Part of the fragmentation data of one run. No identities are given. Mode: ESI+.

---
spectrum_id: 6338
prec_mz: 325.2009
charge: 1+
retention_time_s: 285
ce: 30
masses: [112.9893, 140.1415, 292.2560, 56.0059]
heights: [999, 996, 993, 920]

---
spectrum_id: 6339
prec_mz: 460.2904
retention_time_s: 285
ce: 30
masses: [119.0855, 88.1122, 59.0604, 101.1641, 54.2946, 130.2078, 54.7188]
heights: [999, 544, 518, 476, 460, 449, 386]

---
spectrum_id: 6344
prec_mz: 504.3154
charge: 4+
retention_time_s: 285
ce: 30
masses: [334.7287, 284.6831, 202.1070, 216.1225, 585.3777, 485.2821, 451.2963, 285.1856, 699.4087, 450.6175, 412.6063, 451.0433, 391.7411, 285.6850]
heights: [999, 942, 871, 785, 640, 526, 462, 398, 398, 389, 382, 363, 323, 314]

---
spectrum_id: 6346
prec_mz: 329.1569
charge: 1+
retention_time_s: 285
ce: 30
masses: [65.5430, 112.8548, 62.5660, 126.1944, 125.3452, 61.8167]
heights: [999, 997, 899, 890, 816, 785]

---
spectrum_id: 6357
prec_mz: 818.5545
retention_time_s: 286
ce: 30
masses: [184.0732, 86.0963, 185.0765]
heights: [999, 36, 23]

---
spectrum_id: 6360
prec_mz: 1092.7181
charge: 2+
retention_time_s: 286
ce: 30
masses: [1092.7284, 184.1694, 166.1588, 942.6277, 385.2680, 285.1807, 901.5911, 942.1247, 1043.1787, 901.0878, 943.1267, 1718.0858, 668.4475, 2002.2959]
heights: [999, 768, 235, 224, 207, 194, 150, 145, 134, 131, 129, 129, 129, 126]

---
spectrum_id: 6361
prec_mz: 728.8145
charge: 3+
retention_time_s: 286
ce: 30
masses: [728.8138, 184.0732, 476.3174, 184.1694, 476.8189, 1151.7323, 628.4188, 202.1072, 868.5525, 375.7675, 617.9111, 695.7864, 517.3534, 1152.7367]
heights: [999, 550, 336, 335, 185, 184, 171, 167, 165, 148, 145, 143, 122, 120]

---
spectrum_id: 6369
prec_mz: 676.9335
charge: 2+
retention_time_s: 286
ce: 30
masses: [658.9461, 659.4450, 184.0731, 1151.7388, 184.1697, 202.1070, 166.1592, 367.2607, 476.3174, 567.3578, 676.9362, 1152.7483, 485.2898, 284.1866]
heights: [999, 675, 455, 228, 205, 199, 163, 122, 108, 106, 100, 96, 90, 87]

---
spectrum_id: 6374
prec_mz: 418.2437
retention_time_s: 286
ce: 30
masses: [88.1119, 181.5606, 62.3970, 66.2591, 235.5121, 61.0150, 380.8792, 72.6232]
heights: [999, 487, 454, 450, 450, 442, 428, 411]

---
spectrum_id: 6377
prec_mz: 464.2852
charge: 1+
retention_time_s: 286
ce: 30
masses: [74.0965, 118.9414, 103.9183, 89.1227, 451.6805, 99.0448, 213.9215]
heights: [999, 354, 350, 316, 304, 294, 279]

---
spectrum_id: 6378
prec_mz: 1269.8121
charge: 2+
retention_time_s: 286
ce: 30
masses: [1269.8165, 216.1230, 202.1069, 285.1831, 298.2023, 423.3204, 341.2443, 706.4996, 485.2854, 2241.4221, 581.3843, 1674.0685, 284.1851, 367.2603]
heights: [999, 158, 151, 115, 114, 110, 90, 88, 81, 81, 78, 73, 73, 72]

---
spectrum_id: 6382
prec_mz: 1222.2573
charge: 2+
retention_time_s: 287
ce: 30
masses: [1222.2612, 184.1691, 216.1228, 202.1072, 285.1797, 298.2017, 1115.1938, 499.3019, 1862.1459, 367.2595, 385.2680, 1977.1761, 284.1859, 1071.6615]
heights: [999, 279, 245, 181, 175, 101, 97, 96, 95, 83, 73, 71, 62, 52]

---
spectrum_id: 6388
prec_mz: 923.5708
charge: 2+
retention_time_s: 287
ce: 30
masses: [216.1228, 923.5720, 298.2013, 499.3017, 202.1072, 391.7434, 285.1816, 166.1588, 1548.9376, 1549.9421, 533.3319, 485.2859, 674.9210, 982.5851]
heights: [999, 615, 226, 212, 199, 171, 159, 158, 150, 144, 138, 131, 111, 103]

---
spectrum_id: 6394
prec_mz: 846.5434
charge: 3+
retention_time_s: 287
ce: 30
masses: [184.0732, 846.5493, 216.1226, 202.1069, 312.7135, 185.0764, 285.1805, 828.5604, 686.4382, 485.2853, 1121.2186, 284.1866, 454.3069, 341.2444]
heights: [999, 200, 80, 70, 46, 43, 35, 34, 31, 31, 30, 27, 26, 24]

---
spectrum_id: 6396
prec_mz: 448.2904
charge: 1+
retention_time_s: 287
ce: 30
masses: [88.1119, 99.0444, 59.0603, 102.1286]
heights: [999, 250, 239, 193]

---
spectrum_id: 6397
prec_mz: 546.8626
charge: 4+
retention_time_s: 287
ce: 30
masses: [546.8638, 334.7277, 202.1083, 159.0660, 585.3773, 184.1685, 718.4706, 506.6715, 717.9604, 471.5655, 1809.6833, 476.3150, 499.6217, 168.3013]
heights: [999, 758, 344, 287, 278, 237, 219, 211, 199, 187, 158, 156, 147, 146]

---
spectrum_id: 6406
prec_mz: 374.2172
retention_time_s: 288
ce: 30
masses: [88.1118, 197.7678, 51.0310, 108.0044, 186.0279]
heights: [999, 713, 685, 655, 615]

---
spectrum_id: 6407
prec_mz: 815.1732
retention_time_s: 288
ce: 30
masses: [184.0730, 123.1164, 202.1079, 185.0773, 216.1223, 285.1801, 184.1690, 166.1592, 86.0965, 284.1859, 367.2617, 815.1763, 485.2857, 325.7248]
heights: [999, 88, 88, 87, 85, 59, 51, 40, 40, 35, 26, 26, 24, 22]

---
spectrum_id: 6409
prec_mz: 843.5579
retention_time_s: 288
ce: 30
masses: [184.0732, 185.0765, 124.9996, 660.4673]
heights: [999, 102, 24, 21]

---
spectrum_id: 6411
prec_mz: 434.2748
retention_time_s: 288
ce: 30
masses: [88.1120, 123.0805, 83.5428, 97.0640, 273.5457, 66.7134]
heights: [999, 478, 425, 410, 404, 387]

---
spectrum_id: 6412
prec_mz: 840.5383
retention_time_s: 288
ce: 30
masses: [184.0731, 657.4476, 185.0766, 781.4420, 124.9994, 186.0785]
heights: [999, 141, 63, 34, 24, 23]

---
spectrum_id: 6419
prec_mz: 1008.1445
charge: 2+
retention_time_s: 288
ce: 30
masses: [1008.1450, 184.1693, 216.1227, 285.1809, 166.1587, 202.1072, 298.2009, 367.2589, 901.5809, 499.3006, 385.2688, 485.2849, 901.0798, 759.4973]
heights: [999, 463, 361, 248, 227, 194, 190, 115, 111, 110, 109, 99, 98, 95]

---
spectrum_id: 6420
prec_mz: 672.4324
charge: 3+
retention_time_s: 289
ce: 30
masses: [672.4329, 216.1229, 476.3166, 202.1072, 325.7223, 601.0609, 601.3921, 184.1693, 868.5495, 426.2726, 485.2841, 285.1823, 284.6828, 533.3352]
heights: [999, 459, 344, 340, 276, 256, 248, 231, 224, 216, 205, 204, 195, 180]

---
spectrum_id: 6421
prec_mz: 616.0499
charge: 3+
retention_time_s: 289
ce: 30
masses: [216.1228, 616.0504, 202.1070, 391.7433, 544.6761, 545.0108, 699.4041, 284.6833, 485.2857, 533.3328, 285.1826, 284.1854, 392.2440, 774.9703]
heights: [999, 570, 396, 391, 338, 328, 266, 254, 233, 217, 210, 206, 166, 166]

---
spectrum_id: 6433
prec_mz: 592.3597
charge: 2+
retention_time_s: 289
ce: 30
masses: [574.3712, 216.1228, 574.8735, 982.5802, 123.1167, 166.1593, 202.1081, 850.5490, 439.3791, 367.2605, 983.6047, 467.3146, 284.1853, 485.2883]
heights: [999, 521, 494, 433, 334, 237, 228, 202, 198, 183, 168, 148, 147, 145]

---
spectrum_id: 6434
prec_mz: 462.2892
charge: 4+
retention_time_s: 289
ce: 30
masses: [202.1082, 216.1233, 284.6844, 485.2864, 633.8926, 408.7598, 633.3926, 699.4076, 531.3303, 250.1544, 302.7629, 285.1852, 951.6229, 409.2607]
heights: [999, 707, 597, 434, 415, 364, 340, 281, 274, 261, 254, 250, 241, 236]

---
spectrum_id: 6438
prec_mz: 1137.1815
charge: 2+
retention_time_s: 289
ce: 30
masses: [216.1229, 1137.1871, 298.2008, 285.1806, 166.1588, 202.1074, 499.3019, 1977.1538, 1030.6223, 367.2577, 581.3779, 1976.1383, 284.1862, 1409.7965]
heights: [999, 867, 392, 296, 273, 257, 200, 183, 151, 134, 129, 119, 114, 110]

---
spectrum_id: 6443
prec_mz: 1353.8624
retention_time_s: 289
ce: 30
masses: [1317.8875, 166.1591, 184.1694, 1316.8817, 1353.8711, 1318.8816, 285.1808, 367.2595, 385.2682, 202.1077, 934.6124, 467.3502, 1235.8126, 167.1625]
heights: [999, 324, 237, 220, 84, 81, 69, 60, 58, 43, 42, 40, 39, 36]

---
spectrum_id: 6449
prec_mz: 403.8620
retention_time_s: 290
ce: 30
masses: [59.0603, 88.1120, 115.1990, 87.5662, 84.8031, 248.7963]
heights: [999, 409, 332, 283, 278, 271]

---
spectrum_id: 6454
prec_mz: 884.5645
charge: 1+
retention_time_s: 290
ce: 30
masses: [184.0732, 701.4730, 146.9819, 655.4335]
heights: [999, 51, 27, 20]

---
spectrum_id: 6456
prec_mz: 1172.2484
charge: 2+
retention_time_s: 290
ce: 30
masses: [1172.2522, 216.1227, 184.1690, 166.1596, 298.2019, 285.1819, 202.1082, 923.6082, 385.2697, 499.3010, 1065.1985, 367.2590, 1877.1709, 1065.6859]
heights: [999, 233, 157, 116, 92, 85, 74, 69, 67, 67, 57, 51, 49, 48]

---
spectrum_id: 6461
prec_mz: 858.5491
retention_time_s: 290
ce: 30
masses: [184.0731, 675.4586, 124.9997, 629.4194]
heights: [999, 48, 31, 25]

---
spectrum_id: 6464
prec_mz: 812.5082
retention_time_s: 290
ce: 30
masses: [184.0732, 86.0962, 185.0769, 124.9998]
heights: [999, 44, 22, 20]

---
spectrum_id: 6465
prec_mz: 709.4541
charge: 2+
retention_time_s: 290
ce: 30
masses: [709.4539, 667.9138, 668.4165, 202.1070, 668.9177, 567.3616, 285.1812, 567.8624, 166.1588, 426.2755, 467.3107, 568.3654, 485.2852, 325.7224]
heights: [999, 497, 400, 373, 160, 150, 142, 138, 112, 106, 80, 80, 76, 76]

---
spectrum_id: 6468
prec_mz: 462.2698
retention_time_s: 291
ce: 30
masses: [123.1167, 202.1081, 216.1227, 143.0944, 59.0603, 88.1124, 184.1328, 281.2252, 74.0145]
heights: [999, 801, 619, 601, 481, 433, 308, 297, 269]

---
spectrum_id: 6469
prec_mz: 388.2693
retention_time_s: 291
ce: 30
masses: [88.1121, 232.3204]
heights: [999, 340]

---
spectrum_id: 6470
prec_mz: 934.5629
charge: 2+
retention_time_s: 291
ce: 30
masses: [298.2016, 166.1590, 184.0733, 934.5661, 581.3792, 216.1234, 582.3883, 299.2068, 715.9698, 1571.9302, 173.0784, 864.5584, 1570.9093, 1155.7211]
heights: [999, 825, 706, 490, 469, 282, 239, 200, 143, 143, 130, 130, 129, 125]

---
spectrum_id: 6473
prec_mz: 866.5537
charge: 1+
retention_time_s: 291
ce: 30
masses: [184.0732, 683.4656, 807.4650, 866.5530, 185.0766, 684.4747, 146.9820, 682.4495, 123.1171]
heights: [999, 398, 96, 62, 47, 42, 38, 35, 20]

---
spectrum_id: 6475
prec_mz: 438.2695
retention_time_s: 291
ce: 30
masses: [133.0860, 150.0265, 149.0237, 239.1490, 428.0929, 223.1834]
heights: [999, 980, 740, 714, 610, 607]

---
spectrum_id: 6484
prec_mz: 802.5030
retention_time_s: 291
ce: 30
masses: [184.0731, 619.4325, 185.0762, 86.0963, 743.4250, 620.4367]
heights: [999, 140, 43, 39, 36, 21]

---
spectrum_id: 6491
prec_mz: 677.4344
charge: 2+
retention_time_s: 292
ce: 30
masses: [658.9454, 659.4451, 659.9493, 166.1587, 1151.7291, 184.1690, 1152.7271, 476.3179, 367.2589, 184.0734, 508.3472, 202.1073, 284.1856, 325.7233]
heights: [999, 643, 290, 238, 221, 161, 138, 120, 113, 101, 97, 95, 94, 90]

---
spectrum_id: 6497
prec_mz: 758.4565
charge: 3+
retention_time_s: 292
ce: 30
masses: [184.0732, 758.4641, 216.1229, 202.1079, 617.4801, 285.1805, 687.0867, 740.5270, 284.1866, 687.7489, 620.0519, 426.2693, 185.0763, 687.4249]
heights: [999, 170, 159, 72, 68, 60, 58, 51, 48, 44, 39, 39, 38, 37]

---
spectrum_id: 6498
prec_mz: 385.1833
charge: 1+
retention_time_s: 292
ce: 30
masses: [123.0417, 97.0644, 255.1197, 183.0619, 183.1705]
heights: [999, 688, 466, 460, 336]

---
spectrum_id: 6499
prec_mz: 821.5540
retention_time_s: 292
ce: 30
masses: [184.0732, 185.0768, 86.0962, 638.4507, 639.4583, 592.4093, 146.9820, 716.4002, 591.4062, 775.4754, 124.9994]
heights: [999, 110, 64, 61, 56, 55, 30, 24, 22, 21, 21]

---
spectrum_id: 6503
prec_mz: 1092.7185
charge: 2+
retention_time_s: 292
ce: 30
masses: [1092.7271, 184.1685, 166.1588, 942.1230, 467.3474, 942.6295, 1718.1030, 285.1826, 385.2700, 668.4413, 367.2616, 2002.2601, 901.0815, 759.9950]
heights: [999, 467, 164, 155, 138, 134, 122, 121, 120, 92, 91, 89, 84, 77]

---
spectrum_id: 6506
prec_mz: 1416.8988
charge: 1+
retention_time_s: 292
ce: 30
masses: [1416.8986, 1334.8234, 285.1808, 166.1590, 202.1079, 568.3600, 284.1857, 768.4621, 485.2846, 1133.7053, 851.5459, 184.0736, 650.4384, 869.7421]
heights: [999, 404, 152, 113, 94, 80, 76, 65, 62, 52, 45, 44, 41, 36]

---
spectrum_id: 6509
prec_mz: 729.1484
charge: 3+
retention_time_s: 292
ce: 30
masses: [184.0731, 729.1492, 184.1694, 476.3169, 202.1078, 868.5506, 185.0773, 1152.7147, 628.4202, 284.1838, 695.7761, 869.5496, 426.2781, 517.3631]
heights: [999, 310, 71, 66, 58, 58, 54, 49, 48, 43, 42, 42, 41, 41]

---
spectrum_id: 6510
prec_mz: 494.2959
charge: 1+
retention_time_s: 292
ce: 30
masses: [59.0601, 431.9165, 161.8048, 103.3852, 60.5303, 74.5184, 73.6914]
heights: [999, 592, 560, 540, 502, 501, 485]

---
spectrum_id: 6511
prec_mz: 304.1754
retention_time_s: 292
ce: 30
masses: [117.7786, 96.6928, 59.9833, 72.9063]
heights: [999, 976, 888, 859]

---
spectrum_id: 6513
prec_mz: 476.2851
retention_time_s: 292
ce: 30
masses: [59.0604, 148.4665, 85.1236, 102.1278, 68.6289, 190.7030, 460.4760]
heights: [999, 427, 389, 367, 353, 348, 337]

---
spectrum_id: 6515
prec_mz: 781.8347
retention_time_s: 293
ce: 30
masses: [184.0731, 185.0771, 123.1165, 216.1234, 202.1072, 781.8267, 86.0963, 84.0807, 166.1594, 285.1818, 102.0913, 657.4500, 184.1698, 485.2863]
heights: [999, 102, 84, 80, 72, 54, 50, 41, 38, 36, 35, 30, 30, 23]

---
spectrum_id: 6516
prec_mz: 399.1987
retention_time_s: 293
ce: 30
masses: [59.0603, 399.2008, 267.1194, 157.0500, 123.0413, 145.8496]
heights: [999, 748, 645, 468, 441, 427]

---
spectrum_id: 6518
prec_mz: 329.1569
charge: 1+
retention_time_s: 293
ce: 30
masses: [329.1556, 183.0629, 255.1198, 70.0760, 85.0468]
heights: [999, 941, 712, 646, 565]

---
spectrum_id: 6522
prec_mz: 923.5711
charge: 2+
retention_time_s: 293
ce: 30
masses: [923.5709, 216.1227, 298.2013, 202.1070, 285.1819, 166.1592, 816.5090, 499.2997, 817.0089, 715.9589, 674.9230, 391.7441, 1265.7617, 1548.9565]
heights: [999, 646, 496, 367, 329, 290, 266, 226, 217, 209, 206, 203, 183, 164]

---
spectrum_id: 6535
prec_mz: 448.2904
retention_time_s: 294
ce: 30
masses: [88.1119, 59.0602, 99.0437, 109.1009, 219.8235, 113.0598]
heights: [999, 859, 462, 356, 310, 294]

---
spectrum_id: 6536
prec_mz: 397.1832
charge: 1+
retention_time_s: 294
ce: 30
masses: [209.0784, 59.0602, 184.0760, 397.1808, 307.1514, 333.2468, 294.1683, 372.7824, 164.0175, 58.9887, 140.8357, 364.8120]
heights: [999, 982, 864, 810, 797, 768, 733, 701, 699, 660, 636, 612]

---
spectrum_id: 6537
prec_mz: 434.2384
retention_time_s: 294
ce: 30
masses: [88.1117, 59.0604, 149.0230, 123.0809, 233.9821, 378.1797]
heights: [999, 723, 668, 587, 481, 452]

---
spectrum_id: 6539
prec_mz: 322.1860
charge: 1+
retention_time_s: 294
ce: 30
masses: [184.0841, 88.7285, 54.7970, 50.5668, 85.5714, 228.8614, 98.7053, 186.6692]
heights: [999, 809, 808, 805, 778, 777, 751, 674]

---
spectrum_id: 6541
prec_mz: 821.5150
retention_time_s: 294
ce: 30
masses: [184.0731, 185.0766, 86.0964, 638.4518, 639.4581]
heights: [999, 95, 62, 25, 23]

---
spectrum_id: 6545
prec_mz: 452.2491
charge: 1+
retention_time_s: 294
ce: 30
masses: [97.0654, 88.1119, 417.3057, 252.1013, 113.0594]
heights: [999, 954, 927, 873, 790]

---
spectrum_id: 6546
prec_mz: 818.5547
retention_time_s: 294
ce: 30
masses: [184.0732, 185.0764, 86.0964, 635.4614]
heights: [999, 34, 33, 22]

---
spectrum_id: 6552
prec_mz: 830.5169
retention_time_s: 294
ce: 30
masses: [184.0731, 185.0766, 341.3056, 647.4608, 202.1077, 144.1017, 123.1171]
heights: [999, 31, 29, 28, 27, 26, 21]

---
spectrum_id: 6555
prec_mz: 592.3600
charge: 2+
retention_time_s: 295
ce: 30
masses: [574.3723, 574.8712, 982.5829, 216.1231, 166.1587, 123.1166, 485.2866, 467.3148, 391.7473, 983.5793, 592.3684, 284.1856, 285.1833, 298.2022]
heights: [999, 526, 456, 436, 371, 365, 253, 210, 203, 203, 200, 195, 190, 169]

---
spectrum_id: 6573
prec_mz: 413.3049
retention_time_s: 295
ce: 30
masses: [301.1411, 189.0163, 59.0605, 171.0054]
heights: [999, 237, 222, 189]

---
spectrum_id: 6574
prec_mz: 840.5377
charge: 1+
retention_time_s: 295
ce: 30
masses: [184.0732, 185.0764, 657.4486]
heights: [999, 48, 45]

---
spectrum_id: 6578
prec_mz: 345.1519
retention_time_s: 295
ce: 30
masses: [59.0603, 123.0412, 88.1117, 197.8839, 55.9006]
heights: [999, 711, 686, 590, 482]

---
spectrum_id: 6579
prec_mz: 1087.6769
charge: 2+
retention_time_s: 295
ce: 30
masses: [1087.6742, 216.1227, 298.2008, 166.1587, 202.1072, 499.2997, 838.5240, 1876.1487, 285.1806, 839.0231, 1593.9709, 284.1862, 980.6121, 980.1080]
heights: [999, 449, 182, 147, 131, 95, 93, 91, 85, 81, 72, 70, 69, 68]

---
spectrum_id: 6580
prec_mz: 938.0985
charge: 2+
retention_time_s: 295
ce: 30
masses: [920.6154, 920.1101, 921.1152, 166.1593, 184.0735, 1675.0756, 1674.0704, 423.3209, 706.5023, 636.9371, 280.8655, 324.6040, 913.1909, 283.7805]
heights: [999, 967, 531, 397, 334, 240, 232, 207, 141, 123, 117, 107, 104, 104]

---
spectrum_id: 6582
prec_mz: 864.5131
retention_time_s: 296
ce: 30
masses: [184.0732, 681.4481, 185.0766, 805.4559, 186.0775, 125.0002]
heights: [999, 203, 114, 53, 28, 27]

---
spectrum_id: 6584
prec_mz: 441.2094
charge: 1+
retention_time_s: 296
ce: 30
masses: [54.4174, 400.7283, 91.5081, 75.2251, 89.8732]
heights: [999, 904, 873, 853, 818]

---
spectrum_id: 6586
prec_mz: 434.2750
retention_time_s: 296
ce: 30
masses: [88.1119, 59.0603, 142.4730, 100.5797, 71.8507, 146.6482, 68.3765]
heights: [999, 482, 467, 401, 396, 358, 346]

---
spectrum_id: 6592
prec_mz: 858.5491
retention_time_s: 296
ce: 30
masses: [184.0732, 675.4569, 185.0778]
heights: [999, 61, 31]

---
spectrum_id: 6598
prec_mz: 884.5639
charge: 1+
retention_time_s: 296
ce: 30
masses: [184.0732, 701.4769, 655.4319, 146.9819, 884.5546, 104.1067, 779.4300]
heights: [999, 84, 57, 50, 27, 25, 21]

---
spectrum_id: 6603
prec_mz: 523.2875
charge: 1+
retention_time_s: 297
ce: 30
masses: [488.3146, 122.0545, 486.3203, 59.0604, 109.0756, 120.0575, 88.1122, 223.9824]
heights: [999, 605, 517, 474, 452, 445, 433, 381]

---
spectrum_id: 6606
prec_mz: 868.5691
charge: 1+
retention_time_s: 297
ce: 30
masses: [184.0732, 685.4816, 216.1238, 868.5635, 124.9997, 185.0762, 123.1172, 202.1077]
heights: [999, 92, 45, 40, 28, 24, 24, 21]

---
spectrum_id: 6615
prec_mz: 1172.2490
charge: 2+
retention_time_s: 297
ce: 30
masses: [1172.2500, 184.1692, 216.1225, 166.1582, 202.1079, 285.1810, 1021.6603, 298.2039, 485.2881, 385.2676, 499.3013, 1021.1522, 1877.1591, 1876.1736]
heights: [999, 286, 181, 148, 84, 78, 73, 70, 60, 57, 54, 51, 51, 50]

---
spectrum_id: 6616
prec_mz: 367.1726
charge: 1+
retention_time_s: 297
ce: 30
masses: [272.8141, 81.0711, 95.9134]
heights: [999, 979, 884]

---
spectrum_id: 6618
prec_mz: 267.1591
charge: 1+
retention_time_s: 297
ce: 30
masses: [267.1599, 50.9599, 220.7763, 86.0967]
heights: [999, 985, 956, 865]

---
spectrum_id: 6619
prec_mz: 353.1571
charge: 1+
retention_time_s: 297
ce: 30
masses: [353.1555, 123.0812, 314.0092, 222.9211, 335.8171, 109.0677, 115.1215, 223.0965, 97.0646, 292.3239, 50.0746, 77.0832]
heights: [999, 612, 484, 466, 461, 456, 455, 455, 451, 425, 413, 411]

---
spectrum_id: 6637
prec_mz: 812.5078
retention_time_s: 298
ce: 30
masses: [184.0732, 86.0966, 341.3061, 185.0774]
heights: [999, 34, 25, 24]

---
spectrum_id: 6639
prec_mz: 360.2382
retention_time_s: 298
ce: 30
masses: [88.1119, 71.2690, 164.0383]
heights: [999, 750, 582]

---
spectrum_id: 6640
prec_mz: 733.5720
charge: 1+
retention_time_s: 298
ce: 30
masses: [412.2847, 184.0731, 337.2513, 319.2413, 133.1084, 213.1648, 408.3172, 151.0914]
heights: [999, 878, 711, 192, 135, 134, 125, 120]

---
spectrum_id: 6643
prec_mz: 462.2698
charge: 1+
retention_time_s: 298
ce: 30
masses: [88.1122, 59.0604, 97.0650, 102.1279]
heights: [999, 776, 599, 538]

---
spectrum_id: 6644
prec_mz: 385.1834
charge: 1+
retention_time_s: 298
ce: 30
masses: [184.0730, 59.0603, 109.0640, 255.1220, 100.9408, 185.8107, 170.0871]
heights: [999, 984, 831, 670, 651, 629, 570]

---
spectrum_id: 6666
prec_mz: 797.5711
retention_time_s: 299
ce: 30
masses: [184.0733, 462.2689, 337.2535, 185.0767, 86.0965, 126.0221, 319.2409]
heights: [999, 206, 93, 63, 35, 32, 25]

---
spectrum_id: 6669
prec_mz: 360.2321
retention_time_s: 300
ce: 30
masses: [360.2320, 88.1117, 78.1940, 60.0804, 90.1400, 83.8461, 68.5033, 94.7437]
heights: [999, 53, 28, 26, 25, 24, 24, 20]

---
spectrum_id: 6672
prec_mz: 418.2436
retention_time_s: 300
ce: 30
masses: [133.0762, 88.1117, 307.8606, 402.7979]
heights: [999, 774, 343, 311]

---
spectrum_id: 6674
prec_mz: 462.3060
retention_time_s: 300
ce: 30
masses: [88.1119, 102.1275, 59.0603, 358.8205]
heights: [999, 458, 416, 312]

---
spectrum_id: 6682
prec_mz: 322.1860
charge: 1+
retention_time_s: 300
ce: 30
masses: [62.0927, 269.0982, 256.1487, 303.8808, 51.0731, 129.8267]
heights: [999, 958, 937, 914, 902, 801]

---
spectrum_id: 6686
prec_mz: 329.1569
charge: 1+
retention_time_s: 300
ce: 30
masses: [102.0400, 115.2699, 54.1600, 159.5909, 79.5724, 60.6446, 146.4552]
heights: [999, 944, 940, 932, 841, 840, 836]

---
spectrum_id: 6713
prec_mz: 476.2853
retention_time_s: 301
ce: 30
masses: [88.1121, 59.0602, 97.0650, 225.8604, 320.9138]
heights: [999, 515, 487, 482, 435]

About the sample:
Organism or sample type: Caenorhabditis elegans
Mass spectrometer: Thermo Orbitrap ID-X Tribrid
Run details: medium: NGM plates with OP50, 51 mM NaCl; material: whole worms (day 1 adults); genotype: osm-8(dr170) ptr-23(dr180) double mutant; method: positive mode lipidomics, C18; time: day 1 adult; chromatography: Reversed phase; Thermo Accucore Vanquish C18+ UHPLC (100 x 2.1mm, 1.5um)
Data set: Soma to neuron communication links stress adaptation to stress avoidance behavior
